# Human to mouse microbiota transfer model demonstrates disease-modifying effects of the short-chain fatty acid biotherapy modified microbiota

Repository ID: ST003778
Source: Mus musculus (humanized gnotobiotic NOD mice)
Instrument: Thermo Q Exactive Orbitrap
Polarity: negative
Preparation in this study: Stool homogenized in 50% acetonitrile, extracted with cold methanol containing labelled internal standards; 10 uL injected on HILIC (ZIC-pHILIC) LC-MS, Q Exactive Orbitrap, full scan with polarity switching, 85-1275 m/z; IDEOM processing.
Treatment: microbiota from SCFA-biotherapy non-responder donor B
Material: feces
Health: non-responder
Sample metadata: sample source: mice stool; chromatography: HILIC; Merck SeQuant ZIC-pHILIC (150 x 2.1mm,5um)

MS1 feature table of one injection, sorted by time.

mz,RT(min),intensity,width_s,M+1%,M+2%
215.066,8.76,4.2e5,70,-,-
174.049,8.76,4.0e5,59,-,-
313.140,8.76,3.7e5,6,-,-
235.119,8.76,3.4e5,19,-,-
206.082,8.76,3.3e5,24,-,-
175.025,8.77,2.2e6,17,-,-
174.077,8.77,1.7e6,88,-,-
166.054,8.77,9.2e5,51,-,-
117.019,8.77,4.8e5,34,-,-
557.143,8.77,4.6e5,15,-,-
235.072,8.77,4.1e5,51,-,-
222.044,8.77,3.8e5,18,-,-
320.079,8.77,3.5e5,24,-,-
375.090,8.77,3.1e5,11,-,-
362.144,8.77,2.9e5,5,-,-
140.035,8.77,2.8e5,33,-,-
365.087,8.79,3.9e5,58,-,-
228.051,8.79,3.2e5,7,-,-
398.110,8.79,2.9e5,9,-,-
137.024,8.79,2.7e5,15,-,-
269.045,8.79,2.5e5,16,-,-
206.046,8.80,1.9e6,16,-,-
296.077,8.80,5.8e5,19,-,-
153.039,8.80,5.6e5,16,-,-
197.082,8.80,4.4e5,59,-,-
413.157,8.80,4.2e5,15,-,-
85.029,8.80,3.5e5,21,-,-
563.140,8.80,3.0e5,23,-,-
220.061,8.80,2.8e5,8,-,-
161.056,8.82,7.2e5,13,-,-
170.082,8.82,6.0e5,42,-,-
317.033,8.82,5.3e5,30,-,-
253.036,8.82,3.6e5,13,-,-
254.049,8.82,3.1e5,9,-,-
220.028,8.82,2.9e5,13,-,-
301.056,8.82,2.9e5,17,-,-
278.115,8.82,2.5e5,6,-,-
181.050,8.83,2.2e6,15,-,-
212.056,8.83,2.1e6,18,10,-
408.115,8.83,1.8e6,18,24,-
99.045,8.83,1.5e6,22,-,-
230.066,8.83,7.9e5,39,-,-
350.089,8.83,3.5e5,14,-,-
181.017,8.85,2.2e6,15,-,-
274.141,8.85,3.5e5,58,-,-
293.087,8.85,3.0e5,5,-,-
344.134,8.85,2.8e5,9,-,-
153.019,8.86,2.2e6,15,11,-
202.029,8.86,1.1e6,16,-,-
205.017,8.86,1.0e6,17,-,-
160.007,8.86,9.8e5,15,-,-
117.056,8.86,6.8e5,19,-,-
345.117,8.86,5.2e5,35,-,-
276.087,8.86,4.4e5,23,-,-
165.030,8.86,4.3e5,20,-,-
182.997,8.86,3.8e5,14,-,-
329.114,8.86,3.6e5,10,-,-
341.134,8.88,6.0e5,61,-,-
397.162,8.88,3.5e5,34,-,-
373.112,8.88,3.4e5,8,-,-
222.124,8.88,3.3e5,10,-,-
219.051,8.89,1.3e6,35,-,-
161.031,8.89,7.6e5,19,-,-
381.166,8.89,5.1e5,39,-,-
449.107,8.89,4.9e5,27,-,-
251.103,8.89,4.4e5,34,-,-
207.066,8.89,4.3e5,44,-,-
376.152,8.89,4.1e5,41,-,-
220.083,8.89,3.6e5,25,-,-
435.176,8.89,3.4e5,15,-,-
293.114,8.89,3.1e5,23,-,-
195.088,8.91,2.5e6,15,-,-
355.149,8.91,6.2e5,65,-,-
161.063,8.91,4.5e5,19,-,-
368.099,8.91,4.0e5,34,-,-
191.092,8.91,3.7e5,46,-,-
222.097,8.91,3.6e5,15,-,-
256.102,8.91,3.5e5,11,-,-
432.123,8.91,2.5e5,12,-,-
193.017,8.92,1.9e6,15,-,-
221.104,8.92,7.9e5,16,-,-
375.129,8.92,3.8e5,31,-,-
304.083,8.92,3.4e5,14,-,-
143.071,8.92,3.3e5,34,-,-
85.029,8.92,2.7e5,32,-,-
169.098,8.92,2.5e5,7,-,-
437.155,8.94,9.0e5,26,-,-
167.038,8.94,8.7e5,14,-,-
108.045,8.94,6.5e5,24,-,-
236.078,8.94,5.3e5,23,-,-
357.082,8.94,4.3e5,53,-,-
217.035,8.94,4.1e5,16,-,-
198.023,8.94,3.4e5,11,-,-
337.057,8.94,3.4e5,32,-,-
367.150,8.94,3.3e5,15,-,-
349.161,8.94,3.1e5,13,-,-
96.970,8.94,2.7e5,6,-,-
316.084,8.94,2.6e5,11,-,-
255.098,8.95,2.8e6,16,-,-
346.113,8.95,9.1e5,20,-,-
145.066,8.95,7.6e5,15,-,-
298.106,8.95,5.8e5,24,-,-
144.030,8.95,4.5e5,19,-,-
378.166,8.95,3.8e5,22,-,-
317.087,8.95,3.7e5,7,-,-
238.108,8.95,3.6e5,82,-,-
377.104,8.95,2.8e5,26,-,-
292.083,8.95,2.7e5,9,-,-
190.062,8.95,2.7e5,8,-,-
389.222,8.95,2.6e5,6,-,-
218.049,8.95,2.6e5,7,-,-
188.056,8.97,2.4e6,35,-,-
637.138,8.97,3.2e5,13,-,-
289.566,8.97,3.1e5,15,-,-
315.121,8.98,3.3e5,5,-,-
209.046,8.98,2.7e5,20,-,-
739.494,8.98,2.6e5,24,-,-
147.066,9.00,2.3e6,34,-,-
267.097,9.00,1.2e6,30,-,-
421.160,9.00,5.9e5,18,-,-
318.066,9.00,4.1e5,18,-,-
203.038,9.00,3.8e5,17,-,-
557.144,9.00,3.4e5,43,-,-
122.967,9.00,3.4e5,9,-,-
109.029,9.01,6.1e5,17,-,-
264.018,9.01,4.9e5,18,-,-
381.130,9.01,4.2e5,5,-,-
267.018,9.01,3.6e5,21,-,-
254.115,9.01,3.2e5,24,-,-
198.087,9.01,2.9e5,20,-,-
186.040,9.01,2.9e5,16,-,-
382.162,9.03,1.9e6,24,24,-
177.077,9.03,1.1e6,34,-,-
290.114,9.03,4.1e5,14,-,-
297.109,9.03,2.4e5,13,-,-
129.019,9.04,8.9e5,20,-,-
229.098,9.04,7.2e5,19,-,-
351.039,9.04,6.6e5,31,-,-
184.044,9.04,5.0e5,19,-,-
153.067,9.04,3.2e5,22,-,-
229.119,9.06,2.3e6,25,10,-
330.616,9.06,1.4e6,22,-,-
179.056,9.06,3.5e5,49,-,-
309.060,9.06,2.8e5,17,-,-
174.041,9.06,2.7e5,30,-,-
432.177,9.06,2.6e5,8,-,-
177.040,9.07,1.2e6,18,-,-
232.118,9.07,8.9e5,22,-,-
267.110,9.07,8.2e5,28,-,-
219.740,9.07,7.6e5,19,-,-
201.088,9.07,5.7e5,54,-,-
209.056,9.07,2.5e5,9,-,-
150.042,9.09,6.0e5,18,-,-
294.146,9.09,5.4e5,12,-,-
228.135,9.09,4.7e5,15,-,-
207.087,9.10,1.2e6,31,-,-
205.035,9.10,5.9e5,43,-,-
344.106,9.10,3.5e5,25,-,-
333.028,9.10,3.5e5,28,-,-
257.114,9.10,3.2e5,24,-,-
283.566,9.10,3.0e5,11,-,-
356.098,9.10,2.6e5,14,-,-
178.051,9.10,2.5e5,14,-,-
130.051,9.12,1.0e6,25,-,-
269.149,9.12,7.0e5,17,-,-
209.082,9.12,3.7e5,15,-,-
360.128,9.12,3.7e5,45,-,-
122.025,9.12,2.6e5,15,-,-
247.028,9.12,2.5e5,9,-,-
116.934,9.12,2.5e5,16,-,-
155.035,9.13,1.2e6,47,-,-
156.030,9.13,9.4e5,18,-,-
314.123,9.13,8.4e5,41,-,-
232.028,9.13,5.8e5,53,-,-
287.198,9.13,3.4e5,11,-,-
178.018,9.15,1.2e6,15,-,-
256.130,9.15,1.1e6,16,-,-
179.035,9.15,3.3e5,74,-,-
283.046,9.15,2.8e5,24,-,-
486.209,9.15,2.5e5,15,-,-
234.063,9.16,2.1e6,15,-,-
266.103,9.16,1.7e6,34,-,-
303.073,9.16,1.3e6,47,-,-
120.045,9.16,9.0e5,15,-,-
289.127,9.16,6.2e5,22,-,-
221.013,9.16,4.5e5,18,-,-
112.040,9.16,3.5e5,37,-,-
317.086,9.16,2.9e5,16,-,-
568.136,9.16,2.9e5,13,-,-
148.077,9.18,2.1e6,15,17,-
211.028,9.18,1.5e6,15,-,-
347.125,9.18,9.6e5,24,-,-
178.087,9.18,6.4e5,15,-,-
169.062,9.18,5.7e5,20,-,-
404.196,9.18,4.6e5,18,-,-
135.045,9.18,3.9e5,46,-,-
398.144,9.18,3.9e5,41,-,-
253.036,9.18,3.6e5,25,-,-
218.075,9.18,3.3e5,18,-,-
389.155,9.18,3.1e5,9,-,-
